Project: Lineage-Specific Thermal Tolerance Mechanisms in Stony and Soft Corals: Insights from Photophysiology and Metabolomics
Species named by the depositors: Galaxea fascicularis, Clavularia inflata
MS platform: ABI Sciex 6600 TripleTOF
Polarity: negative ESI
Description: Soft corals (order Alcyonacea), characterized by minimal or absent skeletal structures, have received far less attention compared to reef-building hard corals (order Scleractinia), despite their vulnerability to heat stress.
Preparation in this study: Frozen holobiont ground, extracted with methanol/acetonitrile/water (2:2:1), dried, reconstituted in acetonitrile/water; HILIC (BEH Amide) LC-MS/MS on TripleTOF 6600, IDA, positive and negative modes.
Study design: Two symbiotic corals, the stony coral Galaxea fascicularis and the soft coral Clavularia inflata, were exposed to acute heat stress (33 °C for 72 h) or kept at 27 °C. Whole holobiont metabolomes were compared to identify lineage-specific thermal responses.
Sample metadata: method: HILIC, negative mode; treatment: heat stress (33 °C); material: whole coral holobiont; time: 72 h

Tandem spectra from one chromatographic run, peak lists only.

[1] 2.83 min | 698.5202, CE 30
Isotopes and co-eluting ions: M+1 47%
mass/charge,Intensity (%)
78.9633,1
181.0297,1
648.4157,4
696.2473,2
698.5261,100

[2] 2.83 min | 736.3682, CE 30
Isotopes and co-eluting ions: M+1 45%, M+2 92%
mass/charge,Intensity (%)
92.9292,22
698.5272,100

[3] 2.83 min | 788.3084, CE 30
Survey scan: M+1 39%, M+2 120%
mass/charge,Intensity (%)
144.8701,17
146.8665,11
536.1602,5
676.1489,100
738.3095,17
752.1810,6
752.2137,28

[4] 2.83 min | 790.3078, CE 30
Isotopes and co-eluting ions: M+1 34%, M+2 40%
mass/charge,Intensity (%)
146.8686,85
738.3095,60
740.3223,100

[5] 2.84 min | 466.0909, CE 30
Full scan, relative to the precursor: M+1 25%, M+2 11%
mass/charge,Intensity (%)
94.0319,27
142.9779,22
168.0074,36
180.0236,33
219.0202,100
228.0305,37
261.0885,30
275.0474,31
353.0820,63
405.2737,49

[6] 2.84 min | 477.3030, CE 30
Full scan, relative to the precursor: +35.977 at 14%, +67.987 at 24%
mass/charge,Intensity (%)
78.9595,3
411.1796,14
441.1686,11
441.3089,100
466.3157,15
477.2983,21

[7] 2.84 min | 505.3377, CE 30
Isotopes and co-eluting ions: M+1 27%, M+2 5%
mass/charge,Intensity (%)
152.9982,7
181.0333,1
237.0617,5
267.2615,8
403.2634,7
403.2719,4
505.3405,100

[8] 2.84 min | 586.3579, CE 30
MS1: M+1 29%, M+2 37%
mass/charge,Intensity (%)
224.0724,9
311.2862,15
536.3624,100
536.4018,7

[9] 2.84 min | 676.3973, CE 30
mass/charge,Intensity (%)
195.9844,12
407.3004,13
488.5040,20
517.9788,20
626.4056,100

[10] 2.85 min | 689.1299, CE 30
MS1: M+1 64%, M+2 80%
mass/charge,Intensity (%)
609.1571,85
653.1544,100

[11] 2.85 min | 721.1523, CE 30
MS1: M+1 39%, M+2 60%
mass/charge,Intensity (%)
685.1953,100

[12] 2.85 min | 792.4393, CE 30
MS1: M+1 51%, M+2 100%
mass/charge,Intensity (%)
756.4566,45
756.4880,22
792.4428,100

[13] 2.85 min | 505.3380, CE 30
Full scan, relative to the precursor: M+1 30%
mass/charge,Intensity (%)
152.9975,3
237.0541,2
267.2631,4
403.2366,2
421.2771,2
505.3401,100

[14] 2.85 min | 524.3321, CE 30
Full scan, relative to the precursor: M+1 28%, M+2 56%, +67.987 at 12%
mass/charge,Intensity (%)
218.1081,5
255.2304,51
474.3559,100

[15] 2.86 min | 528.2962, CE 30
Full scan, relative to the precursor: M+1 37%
mass/charge,Intensity (%)
349.2644,13
528.2892,100

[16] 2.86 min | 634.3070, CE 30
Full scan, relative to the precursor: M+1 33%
mass/charge,Intensity (%)
218.1038,3
283.2445,11
327.2299,36
328.2328,3
329.2488,4
501.2770,16
546.3431,100
546.4095,4
548.3450,11
582.3580,5

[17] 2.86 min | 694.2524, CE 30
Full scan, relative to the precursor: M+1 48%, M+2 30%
mass/charge,Intensity (%)
130.8867,3
132.8857,21
604.2897,10
606.2616,10
606.2906,100
608.2881,15
608.3135,8
620.3897,15

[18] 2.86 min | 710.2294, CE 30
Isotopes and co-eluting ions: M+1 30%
mass/charge,Intensity (%)
142.9678,12
148.8618,59
435.3256,7
622.2648,81
658.2260,12
658.2448,12
660.2411,50
660.3811,67
660.4011,100
660.4265,8

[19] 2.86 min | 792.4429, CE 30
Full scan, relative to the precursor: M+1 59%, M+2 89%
mass/charge,Intensity (%)
756.4561,100
756.4799,83

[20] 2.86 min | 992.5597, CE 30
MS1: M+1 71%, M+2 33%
mass/charge,Intensity (%)
992.5625,100
992.7172,1

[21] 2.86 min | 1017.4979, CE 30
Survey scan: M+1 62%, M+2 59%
mass/charge,Intensity (%)
921.4854,9
992.5659,27
1014.2488,5
1017.4922,100

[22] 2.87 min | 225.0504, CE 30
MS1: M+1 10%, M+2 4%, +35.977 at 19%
mass/charge,Intensity (%)
74.0287,64
80.0135,100
130.8972,85

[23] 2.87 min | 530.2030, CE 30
mass/charge,Intensity (%)
138.9201,5
162.0227,4
224.0745,4
255.2316,92
258.0936,7
480.3082,100
494.2205,63
494.2556,4

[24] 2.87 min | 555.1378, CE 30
mass/charge,Intensity (%)
197.9628,15
255.2241,100
269.0620,17
481.3133,46

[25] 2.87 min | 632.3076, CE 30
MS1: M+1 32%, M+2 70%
mass/charge,Intensity (%)
218.1051,3
283.2421,6
327.2307,59
501.2873,5
546.3416,100
596.3355,8

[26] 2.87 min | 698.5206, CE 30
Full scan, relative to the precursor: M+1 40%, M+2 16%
mass/charge,Intensity (%)
327.2281,1
483.4044,2
546.3300,2
546.3494,3
698.5240,100

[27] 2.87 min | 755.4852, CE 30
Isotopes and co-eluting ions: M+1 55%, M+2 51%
mass/charge,Intensity (%)
614.4534,100
614.5038,4
717.4645,10
719.4448,7
719.4835,5
755.4865,17

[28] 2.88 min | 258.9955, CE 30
mass/charge,Intensity (%)
42.9985,16
96.9589,36
96.9675,8
196.9049,23
214.9125,100
240.8851,25

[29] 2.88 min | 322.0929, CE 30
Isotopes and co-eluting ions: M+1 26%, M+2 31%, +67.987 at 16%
mass/charge,Intensity (%)
114.0539,100

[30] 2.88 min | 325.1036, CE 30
mass/charge,Intensity (%)
59.0125,100

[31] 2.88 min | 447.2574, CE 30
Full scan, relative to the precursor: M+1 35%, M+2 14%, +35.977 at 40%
mass/charge,Intensity (%)
193.9779,100
305.9846,94

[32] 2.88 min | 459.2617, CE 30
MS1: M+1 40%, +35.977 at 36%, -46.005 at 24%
mass/charge,Intensity (%)
148.0399,25
193.9779,14
415.2817,21
459.2682,100

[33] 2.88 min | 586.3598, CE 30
mass/charge,Intensity (%)
311.2923,42
311.3122,15
315.2253,12
534.3465,8
536.3043,8
536.3426,8
536.3787,100
550.2772,20
550.3035,16
586.3625,8

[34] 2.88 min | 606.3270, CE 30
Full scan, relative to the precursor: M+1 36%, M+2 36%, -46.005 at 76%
mass/charge,Intensity (%)
301.2008,7
301.2105,9
327.2264,9
331.2632,66
520.3257,9
530.1909,20
554.3242,16
556.3376,100
556.4038,10
562.2416,10

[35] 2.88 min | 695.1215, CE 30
mass/charge,Intensity (%)
132.8850,23
133.8878,7
195.9716,11
600.1367,15
605.2837,55
607.2941,100
609.2692,11
643.2701,6
657.1813,8
695.1196,26

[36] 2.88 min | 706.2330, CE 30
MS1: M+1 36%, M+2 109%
mass/charge,Intensity (%)
144.8683,100
146.8590,3
236.0042,5
310.0459,3
620.2612,46
620.2902,7
656.2451,71

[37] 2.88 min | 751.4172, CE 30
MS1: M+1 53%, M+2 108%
mass/charge,Intensity (%)
715.4479,100
715.4721,6
715.5235,6
751.4205,56

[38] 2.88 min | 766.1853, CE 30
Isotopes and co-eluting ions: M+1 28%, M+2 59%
mass/charge,Intensity (%)
94.9215,6
146.8661,16
204.8210,6
491.3881,9
678.2047,7
692.4665,42
716.1618,17
716.1843,17
716.4609,100
730.4555,31

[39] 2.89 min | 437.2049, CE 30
mass/charge,Intensity (%)
59.0153,11
78.9596,31
140.0122,76
140.9784,23
148.0776,12
196.0383,100
240.2356,50
251.1283,31
291.1364,34
291.1509,67

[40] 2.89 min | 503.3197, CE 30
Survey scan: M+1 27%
mass/charge,Intensity (%)
78.9589,2
152.9972,12
217.0278,5
237.0684,1
329.2470,1
401.2641,6
419.2502,2
467.2273,5
503.3231,100

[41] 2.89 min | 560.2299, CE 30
mass/charge,Intensity (%)
199.9532,8
283.2660,33
285.2706,6
508.3357,100
508.3670,10
509.3287,7
510.3517,15
522.2548,24
524.2560,52
524.2857,7

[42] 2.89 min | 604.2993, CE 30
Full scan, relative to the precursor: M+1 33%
mass/charge,Intensity (%)
242.0781,7
283.2434,27
327.2296,86
328.2407,8
329.2484,51
552.3104,100
554.3214,54
554.3573,5
566.2870,8
604.2961,45

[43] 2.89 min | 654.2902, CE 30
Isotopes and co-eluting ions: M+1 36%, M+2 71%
mass/charge,Intensity (%)
92.9270,100
130.8874,6
144.8745,6
146.8669,4
215.1290,3
327.2360,6
604.2578,8
604.3002,55
618.1205,13
618.1613,16

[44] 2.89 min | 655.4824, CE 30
mass/charge,Intensity (%)
92.9281,9
131.8890,1
605.3010,7
655.4857,100

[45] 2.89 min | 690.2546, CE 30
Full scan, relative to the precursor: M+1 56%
mass/charge,Intensity (%)
128.8917,18
604.2901,100
640.2562,5

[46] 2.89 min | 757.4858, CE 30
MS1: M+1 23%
mass/charge,Intensity (%)
614.4268,6
614.4541,100
615.4631,8
616.4709,29
719.4258,22
719.4786,22
721.4504,4
757.4901,48

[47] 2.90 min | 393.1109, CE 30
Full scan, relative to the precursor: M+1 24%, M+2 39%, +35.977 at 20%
mass/charge,Intensity (%)
103.0540,79
125.0729,58
147.0505,47
164.0706,100
175.0846,52
190.0444,72
190.0555,54

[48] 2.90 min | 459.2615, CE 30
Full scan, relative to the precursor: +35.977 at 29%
mass/charge,Intensity (%)
148.0494,8
181.0920,9
193.9732,10
415.2750,5
459.2604,100

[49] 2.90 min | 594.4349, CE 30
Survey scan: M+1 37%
mass/charge,Intensity (%)
301.2120,100
520.3246,50
556.2670,39

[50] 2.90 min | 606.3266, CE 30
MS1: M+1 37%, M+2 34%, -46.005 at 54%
mass/charge,Intensity (%)
301.2140,19
327.2372,10
328.2242,3
329.2452,14
331.2659,75
520.3303,15
532.3320,4
554.3215,13
556.3302,100

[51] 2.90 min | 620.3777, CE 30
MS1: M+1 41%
mass/charge,Intensity (%)
59.0146,4
218.1024,9
283.2405,19
327.2317,100
546.3415,82

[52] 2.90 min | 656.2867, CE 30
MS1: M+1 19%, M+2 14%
mass/charge,Intensity (%)
94.9243,100
327.2307,70
381.3773,14
546.3275,20
546.3477,11
604.2904,59
606.2897,54
606.4379,24
620.1703,18
620.2578,63

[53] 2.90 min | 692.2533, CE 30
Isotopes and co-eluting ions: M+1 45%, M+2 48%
mass/charge,Intensity (%)
130.8901,38
604.2878,100
606.2845,98
642.2634,6
671.5046,17

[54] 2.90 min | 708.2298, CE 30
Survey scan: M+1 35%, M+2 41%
mass/charge,Intensity (%)
144.8690,8
146.8662,100
310.0325,4
312.0306,10
606.2946,8
620.2585,35
622.2656,10
656.2422,27
658.2353,57
658.3120,4

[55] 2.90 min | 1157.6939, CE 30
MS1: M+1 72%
mass/charge,Intensity (%)
546.3292,7
546.3484,14
596.3372,100
1107.7114,11
1157.6953,30

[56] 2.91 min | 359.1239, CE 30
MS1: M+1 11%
mass/charge,Intensity (%)
59.0162,37
98.0599,24
130.0837,87
142.9704,38
151.0893,59
166.1197,41
217.0031,100
221.1299,36
233.1233,24
302.9119,42

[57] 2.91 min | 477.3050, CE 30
mass/charge,Intensity (%)
78.9588,2
152.9958,7
181.0400,3
237.0605,9
239.2314,3
239.2480,1
375.2276,10
397.2201,2
441.3054,10
477.3072,100

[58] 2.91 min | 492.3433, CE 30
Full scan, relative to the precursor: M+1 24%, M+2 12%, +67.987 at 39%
mass/charge,Intensity (%)
78.9575,1
140.0106,3
196.0365,7
250.9670,1
295.2971,2
295.3071,1
431.3122,1
477.3058,1
490.8037,1
492.3412,100

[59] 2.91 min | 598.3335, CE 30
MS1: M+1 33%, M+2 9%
mass/charge,Intensity (%)
218.1025,11
236.1121,5
283.2414,25
327.2322,100
328.2326,7
329.2423,16
501.2787,4
546.3433,71
548.3508,20

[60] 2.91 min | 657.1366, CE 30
mass/charge,Intensity (%)
140.0096,11
546.1519,16
547.1588,30
562.1447,13
577.1708,23
621.1636,33
657.1411,100

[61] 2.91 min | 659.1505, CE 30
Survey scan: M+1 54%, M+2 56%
mass/charge,Intensity (%)
505.1856,7
519.1628,8
521.1830,6
535.1943,5
547.1594,6
564.1592,7
579.1784,7
623.1774,26
657.4978,5
659.1526,100

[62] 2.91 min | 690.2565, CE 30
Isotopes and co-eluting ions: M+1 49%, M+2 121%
mass/charge,Intensity (%)
128.8910,17
604.2892,100
640.2662,4
659.4958,6

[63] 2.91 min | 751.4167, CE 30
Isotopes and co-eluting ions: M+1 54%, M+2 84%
mass/charge,Intensity (%)
715.4437,100
751.4165,41

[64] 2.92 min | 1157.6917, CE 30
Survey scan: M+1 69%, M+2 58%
mass/charge,Intensity (%)
546.3405,15
596.3355,100
1062.6510,3
1157.6973,16

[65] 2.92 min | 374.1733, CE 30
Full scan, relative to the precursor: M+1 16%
mass/charge,Intensity (%)
88.0370,8
130.0893,13
222.8915,17
224.2364,17
226.0013,25
226.1584,100
226.7641,25
228.7623,17
228.8599,34
229.1179,8

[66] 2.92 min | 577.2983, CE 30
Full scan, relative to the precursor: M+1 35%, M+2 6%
mass/charge,Intensity (%)
85.0321,1
113.0244,3
175.0242,1
249.0622,6
267.0708,8
283.2427,3
327.2182,1
327.2364,5
575.4644,6
577.3010,100

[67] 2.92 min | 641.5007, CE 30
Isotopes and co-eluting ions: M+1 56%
mass/charge,Intensity (%)
124.0164,2
218.1036,2
283.2499,3
327.2270,8
546.3115,1
546.3392,10
605.2762,8
605.2979,5
641.4995,100

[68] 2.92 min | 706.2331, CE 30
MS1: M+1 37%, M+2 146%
mass/charge,Intensity (%)
144.8692,100
310.0401,9
611.1865,5
620.2573,48
656.2036,7
656.2409,59
670.1690,3

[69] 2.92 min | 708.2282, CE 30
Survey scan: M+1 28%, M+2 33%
mass/charge,Intensity (%)
144.8707,11
146.8656,100
310.0331,8
312.0301,9
620.2667,40
622.2585,18
622.2773,11
628.2893,10
656.2436,28
658.2340,44

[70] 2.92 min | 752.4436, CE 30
mass/charge,Intensity (%)
716.4462,100

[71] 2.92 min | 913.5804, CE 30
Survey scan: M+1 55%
mass/charge,Intensity (%)
913.4398,1
913.5798,100
913.6764,1

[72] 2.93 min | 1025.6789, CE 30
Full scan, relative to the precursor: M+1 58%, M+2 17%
mass/charge,Intensity (%)
464.3127,100
913.6093,5
1025.6760,38

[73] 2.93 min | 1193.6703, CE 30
mass/charge,Intensity (%)
464.3091,4
546.3396,22
596.3286,100
658.5261,6
1157.6608,28
1157.6995,50
1157.7313,27

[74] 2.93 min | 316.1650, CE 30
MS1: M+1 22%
mass/charge,Intensity (%)
116.0522,64
128.0734,14
143.1209,100
187.1076,82

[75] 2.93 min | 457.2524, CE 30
mass/charge,Intensity (%)
129.0196,19
129.1015,39
147.0274,100
169.1010,15
229.1966,9
242.1852,35
369.2810,44
413.2528,12
413.2737,87
413.2936,35

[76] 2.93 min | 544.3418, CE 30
mass/charge,Intensity (%)
492.3428,60
494.3600,100

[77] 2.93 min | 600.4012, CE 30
mass/charge,Intensity (%)
218.1023,8
283.2372,10
284.2481,8
285.2493,10
327.2315,20
328.2363,38
329.2425,100
331.2576,6
548.3506,93
550.3676,13

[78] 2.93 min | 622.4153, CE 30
mass/charge,Intensity (%)
59.0160,7
218.0980,8
283.2384,17
285.2496,13
327.2310,30
328.2395,35
329.2360,72
547.3444,16
548.3493,100
586.2885,5

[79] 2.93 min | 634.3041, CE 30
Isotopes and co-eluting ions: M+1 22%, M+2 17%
mass/charge,Intensity (%)
218.1038,3
283.2424,8
327.2331,47
501.2832,6
546.3439,100
548.3521,12

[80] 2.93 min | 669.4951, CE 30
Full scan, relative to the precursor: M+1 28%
mass/charge,Intensity (%)
327.2339,4
546.3367,9
669.4964,100

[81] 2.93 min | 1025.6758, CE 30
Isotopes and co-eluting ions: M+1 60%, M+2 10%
mass/charge,Intensity (%)
464.3124,100
1025.6830,31

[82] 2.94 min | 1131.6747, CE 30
mass/charge,Intensity (%)
464.3017,11
464.3163,36
475.2526,15
520.3189,61
546.3544,20
570.3251,100
596.3345,88
1025.6885,11
1081.7085,25
1131.6749,54

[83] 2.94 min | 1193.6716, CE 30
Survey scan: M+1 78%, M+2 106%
mass/charge,Intensity (%)
546.3453,24
596.3284,74
596.3444,45
657.4906,4
1107.7034,4
1157.4412,6
1157.6318,17
1157.7013,100
1157.7563,4

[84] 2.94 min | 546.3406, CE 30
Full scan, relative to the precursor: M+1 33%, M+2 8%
mass/charge,Intensity (%)
218.1022,37
229.1941,5
236.1141,12
283.2434,48
327.2327,100
494.3560,12
546.3419,24

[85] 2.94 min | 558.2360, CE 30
mass/charge,Intensity (%)
283.2629,30
508.3367,35
522.2589,100

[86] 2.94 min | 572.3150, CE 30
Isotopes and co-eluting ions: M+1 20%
mass/charge,Intensity (%)
218.1020,5
257.2263,7
301.2159,100
302.2182,5
303.2298,9
520.3246,39
522.3374,8
536.2415,5
536.2666,3

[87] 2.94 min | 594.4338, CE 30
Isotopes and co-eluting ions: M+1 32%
mass/charge,Intensity (%)
218.0948,14
236.1154,3
257.2307,7
257.2375,3
301.2157,100
520.3182,36
520.3376,21
520.3690,13
556.2701,36
558.2316,7

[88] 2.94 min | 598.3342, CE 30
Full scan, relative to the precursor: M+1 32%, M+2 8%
mass/charge,Intensity (%)
218.1039,17
236.1142,6
283.2429,26
327.2333,100
328.2361,8
329.2436,19
501.2862,7
546.3433,98
548.3510,27

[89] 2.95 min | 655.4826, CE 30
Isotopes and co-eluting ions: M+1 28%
mass/charge,Intensity (%)
92.9278,1
140.0112,1
605.2957,1
653.3949,1
655.4822,100

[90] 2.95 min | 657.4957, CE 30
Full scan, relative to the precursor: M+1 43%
mass/charge,Intensity (%)
140.0122,1
657.4981,100

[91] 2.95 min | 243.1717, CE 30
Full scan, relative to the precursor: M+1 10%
mass/charge,Intensity (%)
130.0892,100

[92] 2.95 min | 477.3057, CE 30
mass/charge,Intensity (%)
152.9954,5
181.0393,3
237.0628,4
239.2373,3
267.2787,3
375.2288,6
393.2352,2
447.2554,1
464.3131,33
477.3070,100

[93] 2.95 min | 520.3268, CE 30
mass/charge,Intensity (%)
218.1040,22
236.1109,7
257.2241,43
300.2639,10
301.2176,100
462.2968,54
468.3392,13
477.3102,10
484.1516,8
520.3315,11

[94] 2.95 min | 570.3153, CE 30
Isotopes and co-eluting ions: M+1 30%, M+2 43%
mass/charge,Intensity (%)
218.1004,5
236.1118,4
257.2246,12
301.2170,100
520.3248,42

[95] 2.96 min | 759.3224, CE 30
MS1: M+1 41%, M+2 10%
mass/charge,Intensity (%)
756.8961,1
756.9419,1
759.3248,100

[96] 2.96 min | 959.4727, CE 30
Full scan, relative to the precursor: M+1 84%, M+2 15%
mass/charge,Intensity (%)
464.3106,1
759.2983,2
759.3315,5
903.5060,2
905.4811,2
921.4938,1
923.4725,3
923.5207,2
923.5691,5
959.4697,100

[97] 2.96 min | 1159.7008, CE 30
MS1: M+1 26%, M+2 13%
mass/charge,Intensity (%)
546.3402,30
547.3485,10
548.3558,7
596.3296,27
597.3323,32
598.3299,100
959.4750,6
1107.6904,9
1109.7004,7
1159.6874,16

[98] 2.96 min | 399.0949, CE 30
mass/charge,Intensity (%)
123.0437,100

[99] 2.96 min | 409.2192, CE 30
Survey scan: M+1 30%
mass/charge,Intensity (%)
125.9430,48
127.9422,65
138.0534,67
140.9773,34
195.9677,100
346.0939,40

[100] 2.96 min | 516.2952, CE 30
mass/charge,Intensity (%)
193.9800,4
248.9756,3
464.3138,57
466.3263,100
